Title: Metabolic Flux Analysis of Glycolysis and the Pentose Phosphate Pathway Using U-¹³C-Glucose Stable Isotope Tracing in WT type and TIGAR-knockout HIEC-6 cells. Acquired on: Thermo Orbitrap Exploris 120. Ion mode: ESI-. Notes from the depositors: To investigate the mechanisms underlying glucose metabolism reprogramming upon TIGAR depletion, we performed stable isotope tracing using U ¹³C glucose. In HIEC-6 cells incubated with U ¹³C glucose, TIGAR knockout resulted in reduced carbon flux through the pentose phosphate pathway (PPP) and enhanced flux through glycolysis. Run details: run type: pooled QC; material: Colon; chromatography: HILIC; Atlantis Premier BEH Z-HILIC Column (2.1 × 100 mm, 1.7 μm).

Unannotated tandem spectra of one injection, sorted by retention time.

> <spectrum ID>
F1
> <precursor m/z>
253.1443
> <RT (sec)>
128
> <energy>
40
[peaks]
(253.1454,3)
(209.1549,42)
(203.0871,100)
(202.9775,4)
(202.0788,98)
(202.0560,2)
(201.0717,29)

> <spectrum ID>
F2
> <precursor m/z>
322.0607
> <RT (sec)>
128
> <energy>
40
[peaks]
(322.0610,40)
(203.0867,100)
(202.0788,99)
(201.0720,24)
(201.0344,3)
(200.9825,3)
(196.9478,3)
(187.9878,3)
(164.0715,52)
(156.9858,3)
(147.0451,27)
(141.9822,4)
(112.9118,4)
(112.9024,34)
(106.9189,6)
(72.0092,11)
(67.9884,3)
(61.9883,24)

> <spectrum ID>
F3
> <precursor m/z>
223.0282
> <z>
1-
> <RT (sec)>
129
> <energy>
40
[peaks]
(203.0868,100)
(202.9766,2)
(202.0788,93)
(201.0714,32)
(164.0720,33)
(150.0099,3)
(147.0455,13)
(76.0535,2)
(74.9910,5)
(72.0093,3)
(68.9406,2)
(59.0609,2)

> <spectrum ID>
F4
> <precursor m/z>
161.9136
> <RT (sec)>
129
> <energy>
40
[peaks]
(161.9139,20)
(143.9251,17)
(118.9270,6)
(117.9286,100)
(116.9289,3)
(115.9206,83)
(100.9261,2)
(66.0098,4)
(61.9886,2)

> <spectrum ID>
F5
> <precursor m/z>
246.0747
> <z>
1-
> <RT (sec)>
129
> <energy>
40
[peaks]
(232.2622,2)
(228.8950,2)
(228.2411,2)
(203.0867,100)
(203.0305,2)
(203.0057,4)
(202.9789,3)
(202.1030,4)
(202.0788,93)
(201.0925,3)
(201.0712,36)
(165.0751,54)
(164.0715,11)
(148.0485,20)
(147.0452,5)
(99.9262,4)
(83.9309,10)
(72.0093,9)

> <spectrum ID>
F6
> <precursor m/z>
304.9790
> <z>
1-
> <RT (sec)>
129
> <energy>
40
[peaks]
(304.9802,14)
(218.9429,5)
(203.0870,96)
(202.0788,100)
(201.0716,33)
(200.9323,4)
(178.9102,4)
(177.9039,10)
(162.9159,12)
(144.9059,4)
(142.1717,2)
(133.8584,2)
(128.1229,2)
(117.9281,3)
(116.9287,5)
(104.9520,2)
(100.9343,3)
(85.0296,8)
(81.9900,2)
(75.0962,3)
(59.0140,4)

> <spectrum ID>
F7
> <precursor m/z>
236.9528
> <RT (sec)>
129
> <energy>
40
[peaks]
(203.0867,71)
(202.1031,3)
(202.0788,65)
(201.0716,20)
(192.9107,3)
(177.9582,4)
(162.9164,3)
(133.9684,4)
(116.9285,64)
(114.9339,2)
(108.0459,2)
(100.9337,2)
(89.9782,4)
(61.0183,2)
(60.0174,7)
(59.0138,100)

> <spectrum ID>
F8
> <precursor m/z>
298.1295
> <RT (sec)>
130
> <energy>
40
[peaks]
(298.1292,15)
(279.9748,4)
(261.9621,14)
(254.1427,3)
(203.0871,98)
(202.1031,4)
(202.0788,100)
(201.0717,34)
(169.8999,4)
(164.0717,14)
(151.0772,4)
(147.0451,7)
(139.1381,2)
(101.0611,3)
(72.0092,16)

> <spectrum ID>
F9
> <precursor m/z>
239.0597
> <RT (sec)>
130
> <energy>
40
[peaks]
(223.0286,87)
(220.9031,5)
(203.0871,100)
(203.0519,2)
(202.9787,3)
(202.1029,3)
(202.0788,93)
(201.0718,33)
(194.9060,51)
(176.8953,2)
(149.0101,4)
(142.9251,14)
(118.9269,2)
(117.9289,3)
(116.9287,59)
(99.9258,3)
(99.0418,2)
(93.0015,7)
(91.0223,7)
(74.9908,5)
(61.9883,11)
(59.0139,19)

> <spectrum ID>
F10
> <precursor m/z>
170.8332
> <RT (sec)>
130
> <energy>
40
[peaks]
(170.8331,100)
(145.0282,6)
(130.9440,6)
(125.8741,6)
(86.0250,5)
(69.9918,5)
(66.0099,12)

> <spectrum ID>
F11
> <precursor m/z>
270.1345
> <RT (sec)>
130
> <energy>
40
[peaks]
(270.1351,6)
(206.0416,2)
(203.0870,99)
(202.9786,5)
(202.0788,100)
(202.0585,2)
(201.0719,30)
(139.0761,3)

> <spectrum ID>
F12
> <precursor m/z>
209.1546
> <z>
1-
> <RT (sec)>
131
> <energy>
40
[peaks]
(209.1546,40)
(203.0871,100)
(202.9786,2)
(202.0788,92)
(202.0583,3)
(201.0713,33)
(66.9074,2)
(60.9079,2)

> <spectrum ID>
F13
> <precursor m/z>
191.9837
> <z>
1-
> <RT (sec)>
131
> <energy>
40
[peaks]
(176.9604,11)
(132.9707,16)
(71.0103,7)
(59.0139,100)
(56.0276,7)

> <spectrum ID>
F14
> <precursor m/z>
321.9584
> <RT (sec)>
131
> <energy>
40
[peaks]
(261.0192,3)
(240.2859,2)
(229.8984,2)
(203.0868,93)
(203.0520,3)
(202.9780,2)
(202.0788,100)
(201.0714,37)
(164.0717,30)
(147.0452,19)
(136.0204,2)
(112.9025,18)
(106.9186,3)
(72.0093,9)
(72.0048,3)
(61.9886,10)

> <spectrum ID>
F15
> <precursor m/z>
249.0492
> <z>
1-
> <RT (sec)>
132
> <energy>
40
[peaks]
(249.0501,2)
(203.0868,33)
(202.0788,33)
(201.0716,10)
(164.0719,3)
(61.9884,100)

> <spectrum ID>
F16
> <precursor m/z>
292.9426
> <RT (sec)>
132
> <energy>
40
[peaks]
(292.9426,21)
(274.9758,21)
(256.9672,18)
(236.1063,12)
(233.8800,4)
(221.1546,19)
(220.1477,11)
(210.9619,14)
(208.0647,18)
(203.0871,100)
(202.9802,4)
(202.0788,93)
(201.0717,34)
(165.9109,26)
(128.8719,12)
(121.9215,9)
(119.9059,26)
(96.9606,10)
(61.9883,4)

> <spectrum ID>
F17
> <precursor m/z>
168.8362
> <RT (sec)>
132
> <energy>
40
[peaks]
(168.8363,100)
(99.0901,5)

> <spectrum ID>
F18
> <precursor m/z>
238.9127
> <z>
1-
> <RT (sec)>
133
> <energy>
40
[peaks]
(238.9133,10)
(223.0284,100)
(220.9032,5)
(203.0867,90)
(202.0788,82)
(201.0715,25)
(194.9058,44)
(192.9410,2)
(176.8956,5)
(149.0103,3)
(142.9252,14)
(118.9271,3)
(117.9289,2)
(116.9286,57)
(93.0013,3)
(91.0221,7)
(90.9389,2)
(74.9911,8)
(61.9885,7)
(59.0138,35)

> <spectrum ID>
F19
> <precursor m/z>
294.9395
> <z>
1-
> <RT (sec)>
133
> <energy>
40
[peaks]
(294.9405,9)
(274.9755,3)
(203.0868,100)
(203.0511,3)
(202.0788,99)
(201.0716,31)
(173.9074,3)
(173.8808,2)
(167.9084,5)
(165.9117,4)
(132.9438,3)
(130.8689,4)
(121.9032,5)
(119.9062,5)

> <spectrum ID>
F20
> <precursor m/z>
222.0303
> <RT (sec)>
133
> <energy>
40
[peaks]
(222.0294,5)
(203.0870,95)
(202.0788,100)
(201.0719,32)
(164.0717,41)
(147.0453,13)
(72.0093,5)

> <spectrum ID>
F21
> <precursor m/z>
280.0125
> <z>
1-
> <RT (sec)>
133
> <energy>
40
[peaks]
(275.8773,3)
(234.0086,8)
(203.0868,100)
(202.9780,3)
(202.0788,95)
(201.0716,40)
(191.1444,5)
(142.9526,4)
(98.9626,7)
(84.9468,4)

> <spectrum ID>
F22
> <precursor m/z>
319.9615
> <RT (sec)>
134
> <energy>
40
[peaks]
(319.9644,3)
(205.9168,3)
(203.0868,100)
(202.0788,94)
(201.0718,32)
(110.9055,22)
(61.9884,13)

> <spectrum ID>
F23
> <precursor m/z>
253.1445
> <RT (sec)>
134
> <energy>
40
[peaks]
(209.1550,22)
(203.0870,95)
(202.8723,3)
(202.0788,100)
(201.0719,31)
(56.9530,3)

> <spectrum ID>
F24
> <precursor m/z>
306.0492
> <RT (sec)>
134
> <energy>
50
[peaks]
(203.0871,100)
(202.1030,5)
(202.0788,93)
(202.0562,6)
(202.0400,6)
(201.0717,35)
(164.0710,3)
(116.9493,7)
(98.9628,4)
(59.0139,4)

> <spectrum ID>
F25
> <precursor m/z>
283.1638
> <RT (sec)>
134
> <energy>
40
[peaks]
(283.1638,11)
(203.0870,12)
(202.0788,9)
(201.0714,3)
(130.0874,100)

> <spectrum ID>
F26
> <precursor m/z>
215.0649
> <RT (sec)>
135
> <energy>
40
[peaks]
(215.0651,2)
(203.0871,17)
(202.0788,16)
(201.0709,6)
(130.0874,2)
(61.9884,100)

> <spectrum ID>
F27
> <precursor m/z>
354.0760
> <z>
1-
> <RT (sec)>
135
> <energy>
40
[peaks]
(354.0749,25)
(272.0989,4)
(240.9923,100)
(222.9817,85)
(203.0866,69)
(202.9768,2)
(202.0788,66)
(201.0716,25)
(178.9917,57)
(176.9759,13)
(137.8923,22)
(130.0875,25)
(125.8926,9)
(121.9089,8)
(120.9140,7)
(119.9057,57)
(111.9134,2)
(109.8977,9)
(96.9602,4)
(95.9182,81)
(94.9107,3)
(93.9026,13)

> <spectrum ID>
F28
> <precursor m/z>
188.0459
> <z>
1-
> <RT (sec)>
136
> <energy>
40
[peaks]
(188.0463,18)
(144.1030,3)
(130.0874,100)
(118.0304,3)
(100.9343,3)

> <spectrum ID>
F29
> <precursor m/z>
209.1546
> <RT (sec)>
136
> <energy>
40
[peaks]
(209.1547,73)
(203.0868,97)
(202.0788,100)
(201.0712,39)
(183.1771,3)
(92.9025,3)
(79.9574,20)

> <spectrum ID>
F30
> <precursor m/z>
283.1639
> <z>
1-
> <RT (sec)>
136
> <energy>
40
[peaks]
(203.0870,65)
(202.0788,65)
(201.0710,20)
(131.0909,95)
(130.0874,100)
